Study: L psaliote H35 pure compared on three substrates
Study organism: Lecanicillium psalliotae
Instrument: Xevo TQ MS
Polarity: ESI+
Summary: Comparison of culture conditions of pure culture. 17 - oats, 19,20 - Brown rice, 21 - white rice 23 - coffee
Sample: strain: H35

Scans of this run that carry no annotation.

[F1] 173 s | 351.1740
'72.9380' '31', '97.9353' '21', '156.9972' '28', '164.8753' '38', '185.0853' '18', '226.8275' '22', '227.0906' '17', '238.8975' '19', '251.8999' '28', '254.8698' '22', '262.1374' '30', '262.9355' '20', '264.0499' '16', '267.8746' '32', '271.1520' '45', '272.8770' '27', '273.2455' '29', '280.9651' '17', '284.9650' '41', '291.2189' '41', '292.9245' '62', '311.1420' '23', '312.1729' '100', '312.1934' '27', '312.2166' '20', '312.3295' '20', '323.3287' '21', '335.1775' '18'

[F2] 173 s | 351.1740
'157.9023' '26', '159.0826' '20', '164.8740' '41', '207.8812' '21', '212.0912' '23', '227.9046' '26', '254.8459' '54', '254.8677' '100', '262.9454' '17', '265.8468' '20', '267.1227' '21', '268.1411' '32', '271.1516' '28', '272.8900' '21', '285.9869' '16', '286.0050' '22', '289.1583' '47', '292.9189' '16', '294.8808' '16', '295.1581' '20', '301.9661' '40', '305.2175' '17', '308.9293' '16', '310.8582' '23', '310.9422' '30', '312.1763' '29', '313.1730' '26', '336.0844' '22'

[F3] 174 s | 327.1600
'89.0613' '42', '133.0862' '48', '137.9592' '11', '172.8574' '59', '189.8634' '11', '195.9285' '85', '195.9391' '27', '202.8672' '74', '203.8906' '14', '221.8901' '32', '226.8734' '24', '229.1957' '12', '242.0967' '17', '244.8988' '15', '245.8651' '24', '246.8641' '100', '247.8839' '26', '250.0236' '54', '265.9709' '15', '266.8887' '17', '270.9593' '16', '270.9867' '21', '285.2901' '19', '286.0840' '15', '289.1377' '17', '292.9255' '15', '294.8722' '27', '312.2060' '28'

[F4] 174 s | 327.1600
'89.0593' '39', '98.9840' '25', '99.9597' '30', '133.0836' '37', '172.8566' '10', '195.9332' '100', '197.9347' '15', '201.0685' '24', '202.8739' '51', '215.9428' '10', '227.9826' '16', '236.8770' '12', '239.1527' '15', '246.8652' '100', '247.0215' '12', '258.9549' '15', '268.8671' '12', '268.9739' '10', '269.9642' '12', '278.0027' '15', '281.1029' '12', '284.9197' '10', '285.1234' '26', '285.1934' '15', '287.1104' '18', '289.0334' '15', '292.9229' '17', '295.0937' '16'

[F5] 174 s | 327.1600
'133.0871' '38', '172.8594' '33', '190.8755' '31', '194.0429' '96', '195.9301' '100', '197.8750' '26', '201.8978' '27', '202.8693' '70', '213.9424' '39', '218.8622' '29', '218.9390' '24', '236.9138' '23', '240.0504' '32', '242.0553' '21', '243.8773' '20', '245.8600' '21', '245.8854' '21', '246.8452' '59', '246.8627' '79', '262.9139' '38', '266.8856' '46', '269.0380' '33', '285.1238' '24', '287.0497' '46', '289.0666' '34', '292.9296' '67', '302.0042' '23', '310.9275' '35'

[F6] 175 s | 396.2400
'59.9566' '23', '76.0611' '22', '129.1548' '20', '153.9924' '23', '158.0013' '22', '210.9974' '20', '222.0213' '49', '227.8295' '22', '239.8640' '20', '240.9245' '22', '241.0299' '34', '251.3000' '100', '255.1306' '24', '271.2235' '47', '289.9409' '21', '290.9294' '22', '304.2880' '22', '314.9713' '34', '321.9646' '23', '335.0049' '30', '348.2934' '88', '349.0492' '23', '349.0657' '29', '349.3878' '27', '350.0520' '30', '355.2152' '29', '355.2442' '33', '362.0743' '48'

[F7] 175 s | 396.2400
'86.0617' '24', '149.0200' '24', '196.0141' '24', '207.0904' '23', '245.8419' '24', '277.0732' '44', '280.9142' '34', '292.9246' '45', '297.9155' '41', '306.0583' '73', '306.0769' '27', '311.8460' '36', '314.8813' '70', '315.8308' '33', '319.9008' '58', '331.9257' '49', '336.9316' '35', '339.0176' '36', '349.1946' '49', '351.0651' '38', '354.2227' '100', '355.1038' '24', '355.2180' '48', '355.2438' '32', '356.2330' '26', '356.9283' '26', '366.0171' '49', '378.1369' '35'

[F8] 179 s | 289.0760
'117.9081' '5', '133.9206' '4', '154.9349' '5', '160.9612' '23', '161.9117' '8', '161.9223' '12', '161.9600' '7', '161.9880' '6', '164.9267' '6', '178.9701' '5', '180.9245' '6', '188.9050' '90', '189.9126' '15', '190.9075' '9', '204.9498' '100', '205.8993' '10', '206.9174' '72', '208.9136' '10', '216.1673' '5', '222.9586' '22', '224.9294' '6', '233.9009' '24', '234.0074' '7', '240.8132' '6', '243.0791' '8', '247.9414' '4', '249.0370' '6', '250.9590' '24'

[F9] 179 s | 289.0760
'160.9618' '12', '161.9191' '15', '186.9053' '5', '188.9064' '54', '188.9265' '5', '189.9075' '11', '189.9181' '10', '190.9054' '8', '202.9241' '6', '204.9500' '100', '205.9063' '5', '205.9458' '11', '206.9167' '40', '208.9113' '13', '222.9601' '38', '224.9287' '5', '229.9072' '6', '232.9034' '6', '233.8935' '10', '233.9075' '16', '245.0753' '7', '247.9373' '7', '248.9350' '7', '250.0254' '6', '250.9520' '35'

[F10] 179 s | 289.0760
'160.9102' '4', '160.9618' '11', '161.9187' '18', '188.9035' '50', '189.9101' '7', '190.9021' '6', '204.9494' '100', '205.9091' '5', '206.9184' '57', '208.9136' '4', '222.9623' '23', '229.9073' '7', '233.9055' '14', '243.1056' '5', '249.0454' '8', '250.9504' '21', '250.9632' '18', '251.0414' '4', '251.9074' '4'

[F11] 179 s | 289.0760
'144.9145' '12', '144.9271' '7', '159.9282' '7', '160.9141' '5', '160.9588' '14', '161.9165' '17', '178.9710' '7', '185.9255' '4', '188.9057' '55', '188.9226' '8', '189.9017' '5', '189.9147' '6', '190.9076' '16', '204.9511' '100', '206.9178' '36', '208.9187' '15', '222.9616' '38', '224.9275' '5', '229.9128' '4', '232.0029' '4', '233.9053' '17', '246.9287' '6', '247.0111' '4', '250.9544' '32'

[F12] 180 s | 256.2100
'79.0125' '20', '104.9645' '12', '125.0959' '13', '133.0009' '100', '139.9943' '19', '140.9524' '26', '150.9057' '14', '163.9309' '10', '168.9480' '40', '174.0217' '10', '174.9690' '13', '176.9807' '10', '178.8440' '14', '187.1964' '10', '194.9070' '9', '199.0222' '15', '201.0269' '13', '215.0658' '11', '218.9704' '21'

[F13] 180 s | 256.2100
'60.0004' '13', '130.0010' '10', '133.0022' '100', '141.0892' '10', '152.9196' '7', '159.0222' '10', '166.9962' '8', '168.9510' '15', '171.0684' '11', '173.0419' '7', '173.9542' '7', '174.9650' '8', '188.9122' '8', '190.9939' '13', '194.9456' '11', '199.0224' '28', '199.1363' '13', '199.9656' '8', '201.1634' '8', '201.9317' '10', '215.0845' '11', '217.0224' '12', '217.0391' '6', '217.9388' '8', '218.9151' '7', '237.9884' '11', '242.1380' '8', '247.2208' '6'

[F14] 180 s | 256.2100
'60.0043' '6', '100.0243' '7', '128.9809' '6', '133.0026' '100', '135.0858' '8', '152.9421' '7', '161.9407' '8', '172.0501' '9', '173.8628' '5', '174.9754' '12', '175.9667' '7', '176.9261' '8', '197.8898' '8', '197.9970' '10', '198.0701' '6', '199.8992' '6', '200.9609' '7', '213.0266' '5', '214.2144' '9', '215.0097' '8', '215.0521' '10', '215.0660' '21', '215.0796' '19', '216.9091' '5', '217.9917' '7', '226.1056' '7', '237.0699' '6', '238.9254' '5'

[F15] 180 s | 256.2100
'133.0015' '100', '152.9034' '5', '157.1076' '4', '161.0977' '4', '172.8714' '31', '176.9315' '5', '176.9600' '23', '186.9547' '5', '187.0480' '4', '194.9932' '6', '197.0431' '17', '198.9071' '4', '199.0189' '14', '199.9324' '13', '200.9049' '5', '203.0811' '4', '215.0206' '7', '215.0509' '9', '215.0965' '7', '217.0298' '14', '217.1201' '6', '218.0153' '5', '241.0504' '4'

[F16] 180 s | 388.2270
'89.0581' '99', '133.0838' '85', '149.0216' '19', '177.1104' '100', '214.8785' '27', '221.2236' '21', '243.0971' '19', '248.2979' '20', '249.9952' '25', '262.8260' '19', '266.9312' '21', '275.9058' '19', '276.8814' '40', '281.8830' '25', '287.3541' '27', '307.1449' '20', '323.0999' '47', '324.9042' '30', '327.1953' '34', '329.0783' '23', '345.0765' '20', '348.8817' '20', '350.8983' '21', '352.2301' '55', '370.0594' '22', '371.2182' '48', '371.2361' '68', '373.0363' '32'

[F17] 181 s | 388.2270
'89.0581' '93', '99.0435' '19', '121.0926' '15', '131.0701' '20', '133.0857' '53', '177.1134' '38', '221.1345' '18', '221.8708' '17', '222.9590' '22', '245.8695' '21', '258.9851' '28', '273.0028' '34', '275.9279' '14', '276.8754' '28', '283.1787' '23', '286.0361' '17', '292.3533' '13', '292.8727' '30', '304.8761' '28', '313.9995' '24', '320.9648' '22', '324.9821' '13', '345.2292' '18', '347.0369' '15', '350.8835' '16', '351.0280' '18', '369.2574' '14', '371.2317' '100'

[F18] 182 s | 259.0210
'67.0553' '17', '95.0523' '14', '123.9883' '14', '127.0337' '23', '133.0026' '100', '143.0298' '15', '149.8100' '23', '153.0501' '70', '160.9086' '37', '168.0212' '20', '169.0447' '23', '171.0226' '33', '171.0591' '18', '172.0645' '17', '178.0735' '31', '193.9230' '24', '197.0346' '21', '199.0142' '16', '200.9104' '21', '201.9097' '33', '206.9740' '22', '215.0494' '24', '215.0859' '51', '219.0250' '16', '219.9505' '15', '220.1199' '13', '241.0666' '14'

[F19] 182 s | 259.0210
'106.9952' '14', '127.0342' '10', '133.0019' '100', '134.0019' '14', '134.9983' '9', '142.0529' '13', '147.9623' '11', '153.0508' '23', '155.0288' '11', '159.0292' '11', '169.0460' '24', '171.0591' '23', '175.9543' '42', '176.9617' '9', '187.0401' '11', '197.0360' '16', '199.0178' '9', '199.0312' '13', '200.9594' '17', '201.0531' '24', '215.0828' '60', '215.1147' '10', '219.0276' '12', '219.0568' '23', '219.9388' '14', '220.9839' '14', '241.0646' '36', '243.8987' '30'

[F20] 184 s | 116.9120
'75.9465' '100'

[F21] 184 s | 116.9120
'77.0428' '100', '78.0434' '24', '102.0130' '58'

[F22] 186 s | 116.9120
'58.0633' '52', '102.0152' '100'

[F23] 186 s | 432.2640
'58.9490' '7', '80.9100' '10', '89.0606' '28', '90.0623' '9', '98.9835' '7', '133.0853' '11', '175.0043' '8', '272.7382' '8', '303.2053' '11', '305.2160' '8', '325.1909' '11', '333.3914' '7', '341.1991' '7', '348.0130' '9', '349.1969' '7', '350.8787' '12', '351.2132' '58', '352.2176' '20', '353.2236' '20', '354.2384' '7', '387.2843' '8', '393.2951' '100', '394.2518' '10', '394.3014' '20', '395.3129' '31', '415.2486' '25', '415.2636' '7', '416.2555' '7'

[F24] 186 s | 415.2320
'105.0349' '9', '216.1185' '43', '235.0382' '15', '266.2364' '10', '272.9822' '12', '289.9863' '9', '291.8451' '10', '292.9520' '25', '310.9092' '9', '320.8846' '18', '325.8600' '10', '329.0431' '12', '334.8228' '38', '334.8456' '29', '337.1382' '14', '338.9302' '100', '341.9200' '10', '345.8457' '19', '355.2436' '20', '355.2575' '45', '355.8448' '16', '356.8437' '17', '367.1386' '19', '368.2480' '10', '373.2446' '22', '377.2168' '10', '384.6523' '11', '397.2274' '12'

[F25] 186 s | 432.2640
'89.0591' '17', '133.0782' '15', '133.0884' '13', '136.9925' '8', '171.0207' '7', '183.9328' '22', '189.0377' '7', '227.0891' '6', '295.3585' '8', '303.1909' '7', '304.9871' '7', '308.9257' '17', '314.3573' '7', '326.9547' '8', '349.1891' '8', '350.8759' '10', '351.2105' '100', '351.2538' '10', '353.2231' '45', '354.2201' '7', '372.8803' '11', '393.2961' '93', '394.2845' '11', '394.3021' '19', '395.2888' '10', '415.2375' '15', '415.2577' '14', '425.2970' '7'

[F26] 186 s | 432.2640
'133.0883' '10', '189.0348' '7', '195.0675' '7', '269.1313' '11', '284.8626' '11', '290.0002' '8', '292.8883' '8', '295.0216' '9', '315.0010' '7', '325.1862' '7', '327.3813' '8', '328.8706' '6', '331.8847' '6', '349.2096' '12', '350.3148' '7', '350.8741' '7', '351.2097' '48', '352.2191' '17', '353.2200' '61', '353.2365' '19', '368.9429' '12', '385.9424' '6', '392.0170' '8', '393.2973' '100', '394.2986' '12', '395.2985' '7', '415.0479' '12', '415.2580' '10'

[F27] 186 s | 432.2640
'89.0602' '9', '133.0879' '7', '205.0856' '10', '237.1064' '7', '255.1114' '10', '259.0091' '7', '269.1385' '12', '282.3171' '10', '293.8416' '9', '301.0789' '8', '301.8304' '9', '304.8819' '7', '311.1753' '14', '337.8502' '10', '338.9605' '21', '351.2108' '43', '352.2138' '9', '353.2138' '20', '353.2279' '52', '353.3953' '10', '361.0898' '7', '369.2225' '10', '371.2427' '7', '392.8572' '8', '393.2957' '100', '394.3046' '26', '395.0494' '7', '395.0865' '8'

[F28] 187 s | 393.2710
'160.8273' '19', '193.0046' '16', '193.9939' '20', '204.9483' '16', '226.9836' '18', '235.9639' '52', '236.9905' '21', '249.9949' '31', '259.0257' '15', '261.9446' '15', '276.8774' '20', '281.7882' '35', '281.8189' '22', '291.9828' '22', '299.0539' '16', '314.8738' '17', '316.1567' '15', '332.9397' '17', '333.9102' '23', '337.7794' '100', '349.0576' '52', '350.8661' '21', '354.2188' '45', '355.9346' '23', '360.6915' '17', '365.0822' '16', '367.1814' '16', '377.9157' '32'

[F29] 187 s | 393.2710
'149.0275' '18', '192.9845' '25', '203.0312' '21', '218.8658' '53', '241.9109' '22', '248.8670' '18', '252.8346' '18', '262.0143' '17', '269.2125' '25', '279.9620' '20', '281.9081' '32', '286.7766' '32', '291.8489' '30', '296.9868' '21', '303.8830' '17', '304.3420' '21', '311.1925' '18', '312.1758' '19', '313.1958' '18', '314.2017' '23', '320.0037' '23', '324.0486' '18', '325.9892' '17', '336.9261' '24', '349.0620' '100', '350.8831' '16', '353.1942' '24', '360.9590' '29'

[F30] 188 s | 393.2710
'157.0388' '36', '191.1009' '36', '223.9198' '69', '233.9359' '38', '234.9062' '33', '255.1173' '31', '269.9824' '34', '281.8245' '72', '285.1983' '58', '288.8725' '50', '291.3454' '37', '305.0683' '37', '310.9420' '38', '311.1283' '42', '312.9346' '74', '336.9327' '32', '338.3944' '33', '338.9174' '48', '338.9363' '43', '349.0594' '100', '350.0500' '31', '350.0696' '37', '351.0740' '52', '354.2245' '94', '356.2307' '43', '367.4529' '39', '374.2355' '46', '375.9310' '47'

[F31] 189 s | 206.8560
'82.9326' '11', '84.9583' '47', '96.9611' '12', '97.0141' '18', '99.0024' '10', '104.9673' '10', '120.9467' '9', '120.9893' '10', '122.9769' '12', '138.9635' '32', '139.9662' '11', '146.9768' '11', '148.9545' '11', '149.0604' '13', '150.0520' '10', '151.1033' '10', '164.9816' '64', '165.0120' '15', '165.1124' '15', '166.9603' '100', '167.9220' '9', '167.9393' '15', '168.0255' '11', '168.9498' '19', '169.0429' '14', '182.0958' '14', '184.9697' '36', '192.1281' '10'

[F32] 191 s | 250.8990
'127.0320' '23', '140.9474' '27', '142.9122' '33', '158.0441' '18', '168.9460' '13', '170.0104' '13', '171.0245' '13', '175.9709' '30', '178.9718' '24', '183.9333' '24', '190.0129' '20', '190.9838' '19', '191.0156' '13', '192.9813' '32', '193.9736' '16', '194.9612' '23', '194.9777' '15', '204.0794' '40', '204.9509' '25', '207.0431' '13', '209.0018' '51', '211.0143' '46', '212.0828' '42', '212.1474' '100', '213.0349' '31', '215.9653' '17', '233.9744' '33', '233.9940' '14'

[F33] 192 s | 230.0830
'95.0738' '15', '114.9931' '38', '128.8668' '51', '133.0088' '19', '137.9625' '15', '139.9895' '27', '143.0446' '33', '148.0849' '45', '148.9022' '17', '148.9132' '52', '150.9348' '18', '160.0810' '19', '160.9108' '78', '163.1057' '22', '167.9705' '21', '181.0986' '26', '184.1042' '28', '188.0156' '22', '188.9977' '20', '189.0353' '26', '190.0639' '18', '190.9935' '100', '192.0554' '19', '192.9713' '29', '195.0508' '19', '201.0476' '15', '209.0059' '20', '213.0998' '34'

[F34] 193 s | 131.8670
'62.0097' '70', '84.9375' '100'

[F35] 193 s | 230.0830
'103.9582' '36', '109.9500' '41', '118.0633' '25', '118.9388' '33', '134.9965' '48', '135.1221' '28', '142.0013' '22', '143.9581' '26', '145.1061' '28', '148.0837' '65', '148.9017' '57', '149.1410' '48', '160.9123' '75', '164.9845' '23', '167.9913' '36', '172.9334' '24', '184.0710' '97', '187.0478' '24', '187.9928' '65', '188.0536' '100', '189.0085' '46', '189.0517' '56', '189.1260' '58', '189.9347' '38', '192.9792' '71', '196.9884' '28', '215.0925' '36', '230.0867' '27'

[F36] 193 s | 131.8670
'92.9641' '100'

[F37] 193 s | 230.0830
'112.9488' '20', '139.9848' '64', '140.9514' '23', '145.9270' '28', '148.0885' '25', '148.8960' '49', '148.9111' '81', '150.9307' '69', '150.9873' '18', '169.0384' '61', '170.0407' '23', '184.9287' '49', '186.0893' '18', '187.0647' '27', '187.9216' '31', '188.0201' '26', '188.0976' '34', '188.9021' '36', '188.9167' '33', '190.9932' '100', '192.9255' '18', '192.9638' '80', '197.0594' '22', '201.1080' '59', '202.9419' '22', '213.0807' '21', '214.0979' '31', '223.0875' '41'

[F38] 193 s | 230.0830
'96.9671' '22', '103.9608' '66', '109.9431' '22', '122.0625' '29', '144.0169' '33', '148.9086' '67', '149.0228' '22', '150.9210' '36', '151.0087' '32', '151.0215' '70', '157.1042' '27', '157.9289' '45', '160.9041' '23', '160.9232' '100', '166.9947' '41', '168.9572' '23', '169.0261' '51', '170.0080' '23', '170.9491' '27', '172.0887' '22', '173.9491' '23', '189.9227' '46', '190.0680' '29', '191.9427' '42', '191.9934' '28', '204.0656' '40', '204.1090' '32', '215.0883' '27'

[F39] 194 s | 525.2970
'251.0281' '48', '312.7615' '100', '331.7620' '52', '335.9818' '54', '353.1809' '54', '354.8275' '49', '357.8289' '66', '364.4301' '72', '374.3721' '72', '374.8976' '57', '379.8546' '87', '380.7372' '72', '397.1236' '80', '403.9183' '49', '416.9165' '89', '420.8173' '62', '429.8120' '79', '433.9922' '62', '439.4201' '59', '442.2505' '69', '448.7692' '49', '449.7827' '75', '452.0840' '82', '464.8718' '71', '467.1230' '54', '485.1891' '56', '488.2356' '62', '489.2369' '61'

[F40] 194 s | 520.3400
'89.0601' '44', '133.0858' '46', '177.1110' '23', '214.9624' '11', '221.1431' '12', '256.9144' '10', '372.8536' '11', '376.7875' '8', '382.7870' '11', '383.0220' '11', '385.7580' '9', '385.8877' '12', '387.3029' '8', '390.2807' '9', '396.9317' '31', '397.8338' '8', '416.0469' '8', '430.9890' '11', '436.8379' '10', '444.7897' '8', '455.0589' '9', '455.1711' '8', '472.1480' '9', '474.1709' '12', '503.2849' '26', '503.3036' '100', '504.3089' '30', '514.3817' '10'

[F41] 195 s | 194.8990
'57.9227' '6', '72.9363' '21', '72.9881' '8', '80.0285' '7', '105.0906' '8', '106.9927' '21', '113.9636' '100', '113.9747' '22', '115.9653' '8', '115.9819' '10', '116.9775' '85', '135.0490' '7', '135.1421' '8', '138.9619' '10', '139.9738' '5', '141.9837' '6', '149.8452' '5', '155.0273' '11', '157.0383' '6', '158.0027' '36', '170.8825' '6', '175.0193' '7', '178.0613' '5'

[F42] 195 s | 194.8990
'72.9373' '13', '72.9863' '5', '77.0390' '5', '97.9698' '4', '106.9946' '18', '111.9647' '4', '111.9809' '5', '112.9700' '4', '113.9634' '100', '115.9609' '13', '116.9760' '48', '131.9749' '6', '135.0416' '11', '138.9669' '13', '140.0238' '7', '155.0299' '8', '155.0805' '4', '158.0039' '24', '176.9544' '4', '177.0716' '4', '179.9926' '5'

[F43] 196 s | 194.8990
'72.9388' '30', '72.9882' '10', '78.9983' '6', '106.9914' '46', '107.0005' '13', '111.9884' '8', '113.9636' '100', '114.9650' '6', '115.0038' '10', '115.9746' '4', '116.9758' '68', '116.9919' '9', '120.9599' '5', '125.0029' '5', '135.0429' '13', '138.9626' '13', '155.0287' '8', '155.9864' '4', '158.0026' '36', '176.9594' '12'

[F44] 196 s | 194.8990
'72.9379' '14', '72.9867' '8', '106.9922' '41', '113.9626' '100', '116.9762' '87', '135.0421' '5', '153.0125' '15', '155.0305' '11', '155.9661' '5', '157.9931' '22', '158.0026' '32', '169.1795' '4', '180.0017' '7'

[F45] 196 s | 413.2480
'189.1654' '12', '251.1283' '11', '263.1682' '17', '266.8737' '12', '272.8411' '12', '283.1485' '12', '292.9271' '13', '304.8866' '13', '308.1038' '11', '314.9619' '14', '326.9938' '12', '330.9387' '46', '332.0211' '17', '334.8322' '34', '336.9251' '19', '337.9876' '20', '338.9276' '100', '342.9128' '12', '353.2156' '24', '353.2327' '27', '354.2325' '18', '355.2423' '44', '373.2481' '23', '394.1901' '13', '395.0696' '26', '396.0550' '16', '397.1830' '20', '413.2493' '32'

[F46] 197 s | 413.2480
'89.0572' '17', '267.8855' '16', '272.0544' '16', '272.7663' '31', '281.8438' '19', '291.0014' '17', '297.0016' '19', '314.8998' '19', '325.3243' '20', '330.8830' '18', '333.9563' '21', '334.8356' '44', '335.9424' '100', '336.8066' '21', '338.9152' '30', '338.9316' '62', '342.2034' '21', '353.2282' '46', '355.2404' '40', '356.1077' '30', '356.2662' '26', '357.8336' '31', '369.1063' '17', '371.2188' '31', '372.1559' '24', '372.2360' '29', '374.2514' '17', '395.0603' '68'

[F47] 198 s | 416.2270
'133.0861' '20', '177.1139' '26', '205.1063' '18', '229.9848' '12', '243.0337' '10', '266.9895' '11', '269.9015' '18', '278.8635' '10', '279.8958' '11', '292.9159' '15', '306.9150' '11', '319.8845' '13', '326.9416' '27', '328.9460' '21', '329.0419' '12', '330.8926' '17', '333.0433' '41', '334.8334' '24', '336.1692' '10', '336.8357' '12', '338.9261' '100', '339.9329' '26', '343.9822' '13', '371.2188' '21', '375.0479' '13', '376.8870' '10', '377.1945' '25', '379.0220' '10'

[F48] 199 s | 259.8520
'133.0003' '56', '133.0623' '8', '137.9624' '5', '156.9751' '5', '160.9569' '13', '162.9134' '6', '162.9232' '4', '162.9343' '4', '176.9310' '5', '178.9697' '18', '198.9753' '4', '200.9015' '5', '201.9135' '6', '203.9369' '4', '204.9498' '100', '205.0052' '17', '218.1125' '6', '219.0517' '12', '219.0664' '5', '222.9621' '25', '223.0201' '4'

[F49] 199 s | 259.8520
'133.0021' '52', '134.9993' '15', '141.0150' '6', '160.9067' '6', '160.9627' '14', '176.9302' '12', '178.9187' '7', '178.9675' '7', '178.9923' '4', '179.0361' '9', '201.9103' '7', '204.9512' '100', '217.8994' '5', '219.0531' '9', '222.9614' '39', '242.9690' '5'

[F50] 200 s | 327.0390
'100.9547' '20', '135.0879' '18', '172.8580' '13', '182.9065' '13', '188.9887' '28', '195.9291' '100', '197.9265' '16', '201.8824' '57', '202.8713' '23', '229.0914' '30', '230.8774' '13', '230.9234' '17', '232.0534' '14', '238.8904' '18', '241.1134' '16', '245.8763' '18', '246.0746' '12', '246.8603' '26', '268.9765' '17', '270.9949' '14', '279.9064' '14', '285.1294' '40', '285.9360' '30', '286.9925' '14', '289.1679' '33', '289.9244' '19', '310.9128' '44', '312.1901' '14'

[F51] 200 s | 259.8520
'60.0004' '5', '116.9738' '5', '133.0001' '73', '133.0724' '5', '133.9986' '6', '134.9934' '4', '159.0144' '5', '160.9128' '18', '160.9572' '4', '160.9680' '16', '171.9597' '4', '176.9246' '13', '178.9164' '11', '180.9999' '6', '195.0595' '4', '200.9151' '6', '204.9493' '100', '219.0510' '10', '220.0596' '7', '220.9752' '4', '222.9623' '31', '245.0102' '6'
